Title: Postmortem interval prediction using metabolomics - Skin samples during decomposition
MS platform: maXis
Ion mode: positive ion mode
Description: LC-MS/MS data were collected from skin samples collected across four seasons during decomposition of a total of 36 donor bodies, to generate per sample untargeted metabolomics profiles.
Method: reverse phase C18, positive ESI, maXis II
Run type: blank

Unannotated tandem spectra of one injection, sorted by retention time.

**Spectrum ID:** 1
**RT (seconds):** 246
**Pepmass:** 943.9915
M/Z | INTENSITY
----- | -----
224.2377 | 6
253.0786 | 6
337.0882 | 18
507.6710 | 6
522.0032 | 6
527.7948 | 16
581.8985 | 16
616.9443 | 8
655.0034 | 5
657.3516 | 10
657.9467 | 14
660.4008 | 6
664.3160 | 5
717.9456 | 9
773.0226 | 12
789.9580 | 14
867.7795 | 8
941.4751 | 13
943.9836 | 100

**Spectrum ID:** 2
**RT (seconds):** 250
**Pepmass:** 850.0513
M/Z | INTENSITY
----- | -----
236.9705 | 42
245.9364 | 17
247.9025 | 11
248.9211 | 17
272.9469 | 16
313.2052 | 14
319.9389 | 27
327.9824 | 14
342.9404 | 15
344.9951 | 18
431.1071 | 19
431.9391 | 13
509.2279 | 14
533.1852 | 32
543.9117 | 12
551.9411 | 14
563.9335 | 11
569.0486 | 9
592.9189 | 11
610.0595 | 5
612.4688 | 7
614.2090 | 4
635.9722 | 10
637.3358 | 15
648.0090 | 9
667.6348 | 12
675.9862 | 18
691.1029 | 15
695.9857 | 21
741.6995 | 6
807.8248 | 19
807.9986 | 100
808.4137 | 19
847.8246 | 9
847.9841 | 7
850.0629 | 19

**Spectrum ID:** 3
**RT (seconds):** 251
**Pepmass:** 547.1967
M/Z | INTENSITY
----- | -----
233.0767 | 16
234.0791 | 2
337.0275 | 5
337.1021 | 100
338.1077 | 15
339.1135 | 3

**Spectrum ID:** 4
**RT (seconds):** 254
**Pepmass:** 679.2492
M/Z | INTENSITY
----- | -----
337.1008 | 51
338.1089 | 9
365.1345 | 100
366.1398 | 21
367.1417 | 3

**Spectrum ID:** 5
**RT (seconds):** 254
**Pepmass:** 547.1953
M/Z | INTENSITY
----- | -----
233.0796 | 12
337.0328 | 2
337.1047 | 100
338.0579 | 3
338.1054 | 20
339.1018 | 6

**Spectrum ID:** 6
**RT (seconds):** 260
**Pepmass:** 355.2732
M/Z | INTENSITY
----- | -----
195.0064 | 81
222.0175 | 56
229.0405 | 67
233.0581 | 100
285.0526 | 70
313.0465 | 14
315.1510 | 39
343.0053 | 20
353.0891 | 27
353.2504 | 39

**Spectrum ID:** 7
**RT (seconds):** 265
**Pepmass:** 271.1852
M/Z | INTENSITY
----- | -----
154.0146 | 18
211.1968 | 9
253.1641 | 6
271.1868 | 100

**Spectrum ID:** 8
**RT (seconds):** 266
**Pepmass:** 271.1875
M/Z | INTENSITY
----- | -----
104.9978 | 13
211.2148 | 10
225.2075 | 11
229.2158 | 21
237.0864 | 11
252.2208 | 11
271.1864 | 100

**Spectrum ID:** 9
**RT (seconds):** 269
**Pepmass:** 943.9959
M/Z | INTENSITY
----- | -----
278.1564 | 55
337.0903 | 100
363.0704 | 69
375.0431 | 72
397.0272 | 76
452.8723 | 31
505.0046 | 66
533.1982 | 21
579.0250 | 35
642.9501 | 69
663.3748 | 25
685.9955 | 49
694.9393 | 61
841.1071 | 37
850.3048 | 24
904.0485 | 32

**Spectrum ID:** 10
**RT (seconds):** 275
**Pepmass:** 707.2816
M/Z | INTENSITY
----- | -----
120.9837 | 5
160.9861 | 10
219.0045 | 7
243.0820 | 5
261.0925 | 4
305.2392 | 5
325.2015 | 3
332.9168 | 4
337.0961 | 17
338.6959 | 4
365.0603 | 16
365.1345 | 100
366.1009 | 16
366.1325 | 16
367.1290 | 11
367.1540 | 9
390.2720 | 5
391.0378 | 4
392.0052 | 6
395.0666 | 4
406.9930 | 3
407.0486 | 3
408.0592 | 7
409.0342 | 9
410.0573 | 3
411.0320 | 4
451.9560 | 5
457.1605 | 3
470.9824 | 3
486.0677 | 3
513.0770 | 4
533.0354 | 4
660.9600 | 3
675.0465 | 5
703.1692 | 3
705.0219 | 4

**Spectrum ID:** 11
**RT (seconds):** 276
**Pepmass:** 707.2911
M/Z | INTENSITY
----- | -----
81.0411 | 8
127.0716 | 4
149.0482 | 4
163.0508 | 5
185.1720 | 4
189.1301 | 3
226.9428 | 4
249.0233 | 3
285.1813 | 2
337.1037 | 9
338.0572 | 5
340.2256 | 3
365.0071 | 3
365.0767 | 12
365.1342 | 100
366.0813 | 10
366.1279 | 32
367.1031 | 2
367.1344 | 9
391.0825 | 3
396.0482 | 2
409.0500 | 6
410.0288 | 2
415.0231 | 4
474.9521 | 3
496.0175 | 4
536.1243 | 3
557.6880 | 3
620.2143 | 2
649.3148 | 5

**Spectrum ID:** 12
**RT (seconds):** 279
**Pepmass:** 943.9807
M/Z | INTENSITY
----- | -----
175.1432 | 13
238.9589 | 58
312.9087 | 41
337.0493 | 100
337.1100 | 47
345.2270 | 35
358.0474 | 53
365.1114 | 45
365.1491 | 60
402.8943 | 76
437.0303 | 20
511.0732 | 65
521.1153 | 61
535.2771 | 69
565.9595 | 44
596.2072 | 66
633.2778 | 33
647.1865 | 33
653.2282 | 25
663.2352 | 59
663.3321 | 41
665.3602 | 42
689.0986 | 36
707.3130 | 34
733.0396 | 38
744.7870 | 51
785.0825 | 19
872.8403 | 36
893.1362 | 41
904.4481 | 31
